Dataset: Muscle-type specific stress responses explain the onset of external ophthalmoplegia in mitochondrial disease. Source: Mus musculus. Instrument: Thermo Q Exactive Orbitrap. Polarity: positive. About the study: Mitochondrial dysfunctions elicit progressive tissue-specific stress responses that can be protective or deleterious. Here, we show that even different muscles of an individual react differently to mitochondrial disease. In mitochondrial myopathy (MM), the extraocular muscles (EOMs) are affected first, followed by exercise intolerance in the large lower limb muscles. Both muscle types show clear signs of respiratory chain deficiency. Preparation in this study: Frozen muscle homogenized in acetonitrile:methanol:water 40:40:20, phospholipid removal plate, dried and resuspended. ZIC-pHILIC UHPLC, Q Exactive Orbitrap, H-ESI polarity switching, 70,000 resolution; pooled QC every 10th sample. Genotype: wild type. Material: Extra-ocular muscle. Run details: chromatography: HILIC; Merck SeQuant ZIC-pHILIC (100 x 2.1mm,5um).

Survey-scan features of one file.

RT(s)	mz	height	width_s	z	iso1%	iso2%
5	83.060	2.4e6	12	-	-	-
31	74.096	4.3e6	6	-	-	-
35	74.096	5.2e6	26	-	-	-
35	83.060	2.7e6	6	-	-	-
41	83.060	2.3e6	12	-	-	-
69	83.060	2.5e6	25	-	-	-
71	118.086	8.5e6	40	-	-	-
71	74.096	6.6e6	20	-	-	-
77	74.096	5.3e6	5	-	-	-
85	74.096	5.1e6	7	-	-	-
87	118.086	8.2e6	17	-	-	-
95	118.086	7.8e6	5	-	-	-
125	680.480	8.7e6	12	1	47	12
125	663.453	2.7e6	12	1	41	10
125	537.313	2.6e6	15	1	40	-
126	536.165	5.1e6	14	1	49	34
126	554.339	4.5e6	14	1	37	9
126	79.383	2.7e6	12	-	-	-
126	624.417	2.5e6	13	1	45	17
127	714.468	1.6e8	14	1	44	11
127	79.384	7.3e6	14	-	-	-
127	79.495	3.1e6	14	-	-	-
128	299.258	2.2e7	15	1	20	3
128	502.316	4.6e6	20	1	36	-
129	316.285	9.7e6	31	1	20	-
129	470.420	8.0e6	17	1	29	7
132	330.264	3.2e6	17	1	23	-
132	271.227	3.0e6	19	1	24	-
133	338.342	5.4e7	31	1	24	3
133	675.676	6.7e6	21	1	49	-
133	295.227	4.7e6	19	1	17	-
133	297.243	3.9e6	21	-	-	-
133	281.248	3.6e6	24	-	-	-
133	355.368	3.1e6	31	-	-	-
133	313.237	3.0e6	17	-	-	-
133	552.265	2.5e6	14	1	29	-
134	311.258	4.0e6	22	1	22	-
135	330.300	3.0e6	21	1	25	-
135	399.251	2.7e6	21	1	19	-
136	390.312	7.8e6	23	-	-	-
136	309.242	2.3e6	22	-	-	-
137	336.326	6.6e6	27	-	-	-
137	310.310	5.1e6	35	1	24	-
137	373.295	2.5e6	19	1	20	-
139	454.291	8.3e6	21	1	27	6
139	348.311	5.3e6	20	1	22	-
139	352.321	5.2e6	21	1	26	-
139	331.284	4.3e6	23	1	21	-
139	392.310	3.1e6	20	-	-	-
139	390.323	3.1e6	17	-	-	-
139	323.222	2.7e6	20	1	19	-
139	329.269	2.5e6	16	-	-	-
140	619.614	6.8e6	22	1	45	10
140	313.274	4.7e6	22	1	18	-
140	362.281	2.7e6	21	1	22	39
140	355.284	2.5e6	20	-	-	-
140	316.249	2.4e6	17	-	-	-
140	325.237	2.2e6	20	1	21	-
141	296.258	1.4e7	23	1	19	-
141	283.282	7.4e6	33	1	9	-
141	362.181	6.3e6	17	1	19	-
141	290.196	4.7e6	17	1	10	-
141	352.217	4.7e6	27	1	23	-
141	263.237	3.6e6	26	1	19	-
141	279.232	2.9e6	26	1	21	-
141	307.227	2.4e6	20	1	22	-
142	280.264	3.2e7	24	-	-	-
142	563.551	2.8e6	24	1	45	-
143	334.251	4.3e7	23	1	18	30
143	332.235	1.1e7	22	1	18	31
143	298.274	3.8e6	21	1	21	-
143	314.269	2.9e6	26	1	23	-
143	296.207	2.2e6	20	-	-	-
144	294.243	6.6e6	22	1	22	-
144	278.248	6.2e6	27	1	23	-
144	380.192	4.2e6	15	1	16	-
144	258.243	3.8e6	20	-	-	-
144	354.214	3.0e6	28	-	-	-
144	393.251	2.3e6	21	1	28	-
146	288.253	3.9e7	22	1	19	2
146	282.279	3.7e7	34	-	-	-
146	281.267	6.0e6	24	-	-	-
146	244.227	3.6e6	28	-	-	-
146	227.164	3.2e6	24	-	-	-
146	526.293	3.2e6	20	1	30	-
146	310.223	2.4e6	17	-	-	-
147	316.212	1.2e7	19	1	19	-
147	243.183	6.2e6	27	2	30	-
147	213.149	3.8e6	17	-	-	-
147	309.227	3.8e6	16	1	10	-
147	326.254	3.0e6	19	-	-	-
147	235.154	2.5e6	19	-	-	-
148	199.133	3.5e6	20	-	-	-
149	230.212	2.4e6	23	-	-	-
151	221.138	2.2e6	16	-	-	-
153	228.196	7.0e6	23	1	17	-
153	268.191	5.0e6	20	1	17	-
153	202.144	4.0e6	26	1	14	-
153	202.180	3.8e6	27	1	14	-
153	256.263	3.6e6	33	-	-	-
153	185.117	2.7e6	36	-	-	-
153	276.232	2.2e6	28	1	25	-
154	251.185	2.2e7	15	1	13	-
154	244.191	1.1e7	13	1	15	-
154	325.249	2.2e6	16	-	-	-
155	226.180	5.6e6	12	1	15	-
155	476.307	2.2e6	14	1	24	-
156	171.102	3.2e6	24	-	-	-
156	216.123	2.5e6	24	-	-	-
156	262.074	2.3e6	14	-	-	-
157	83.060	3.6e6	66	-	-	-
157	274.201	2.4e6	22	-	-	-
158	270.218	2.2e6	16	-	-	-
160	290.269	3.0e7	17	1	16	-
160	432.280	2.7e6	15	1	23	-
160	217.107	2.5e6	23	-	-	-
160	386.265	2.5e6	16	1	19	-
162	388.254	4.5e6	13	1	16	-
162	230.175	3.6e6	13	1	11	-
163	230.248	5.8e6	19	1	16	-
163	210.170	5.4e6	13	1	9	52
163	155.107	2.7e6	19	-	-	-
164	193.143	2.2e7	13	1	9	-
164	172.133	9.0e6	19	1	10	10
164	220.110	5.0e6	14	1	9	-
165	344.228	8.4e6	12	1	17	-
165	420.259	6.1e6	16	1	22	-
167	174.149	1.3e8	19	1	9	-
167	262.238	3.1e7	14	1	15	-
167	135.102	2.6e6	19	-	-	-
167	166.123	2.6e6	15	-	-	-
168	302.196	5.9e7	12	1	15	2
168	156.138	1.8e7	15	1	10	-
168	165.112	3.7e6	10	-	-	-
168	275.277	2.2e6	17	-	-	-
169	300.202	2.0e7	12	1	12	-
169	283.175	6.7e6	10	1	13	-
169	315.140	6.5e6	12	1	14	9
169	201.112	4.7e6	15	1	10	-
169	158.118	3.3e6	22	-	-	-
169	218.139	3.3e6	34	1	11	21
170	298.114	2.6e7	12	1	13	9
171	274.274	1.3e7	20	-	-	-
171	111.117	2.8e6	8	-	-	-
172	216.196	1.8e7	13	1	16	-
172	209.138	3.5e6	10	1	11	-
172	216.159	3.2e6	13	-	-	-
172	167.107	3.0e6	36	-	-	-
172	198.149	2.8e6	7	-	-	-
172	163.133	2.5e6	7	-	-	-
173	246.243	1.2e7	23	1	16	-
173	139.087	2.9e6	8	-	-	-
173	346.222	2.6e6	9	1	16	-
175	234.206	9.6e7	8	1	12	1
175	239.149	7.3e7	7	1	10	1
175	256.175	5.5e7	7	1	10	1
175	142.123	3.1e7	10	1	9	-
175	183.102	9.2e6	10	1	12	-
175	165.091	3.3e6	9	-	-	-
176	192.159	6.4e8	7	1	10	-
176	88.075	3.4e6	8	-	-	-
176	402.212	2.6e6	6	1	31	-
177	195.123	2.2e8	5	1	9	1
177	212.149	3.2e7	5	1	7	8
177	187.096	7.0e6	6	1	8	-
177	232.191	7.0e6	8	1	13	-
177	204.123	6.8e6	6	1	10	-
177	169.086	6.1e6	6	1	10	-
177	208.064	4.0e6	7	-	-	-
177	133.086	3.9e6	8	-	-	-
177	310.178	3.6e6	6	-	-	-
177	176.128	3.0e6	6	-	-	-
177	270.155	2.7e6	7	-	-	-
177	191.091	2.6e6	7	-	-	-
177	141.091	2.6e6	17	-	-	-
177	89.060	2.6e6	16	-	-	-
177	314.181	2.6e6	5	-	-	-
177	226.128	2.5e6	8	-	-	-
177	151.075	2.4e6	6	-	-	-
177	160.133	2.4e6	7	-	-	-
177	336.165	2.3e6	6	-	-	-
177	184.133	2.2e6	6	-	-	-
178	266.151	2.5e7	6	1	12	-
178	188.128	1.2e7	6	1	9	-
178	170.118	1.1e7	7	1	12	-
178	114.091	9.7e6	7	-	-	-
178	190.107	8.3e6	8	1	8	5
178	233.150	6.5e6	7	1	11	-
178	173.081	3.4e6	7	-	-	-
178	155.070	3.1e6	6	-	-	-
178	229.155	2.7e6	7	-	-	-
178	174.113	2.2e6	20	-	-	-
179	176.038	4.3e6	12	-	-	-
180	209.102	2.3e6	12	-	-	-
182	151.097	1.7e7	17	1	6	-
182	168.123	7.9e6	16	1	6	-
183	128.107	4.3e6	28	-	-	-
183	104.071	3.5e6	9	-	-	-
183	171.113	3.4e6	37	-	-	-
184	69.070	2.3e6	27	1	7	-
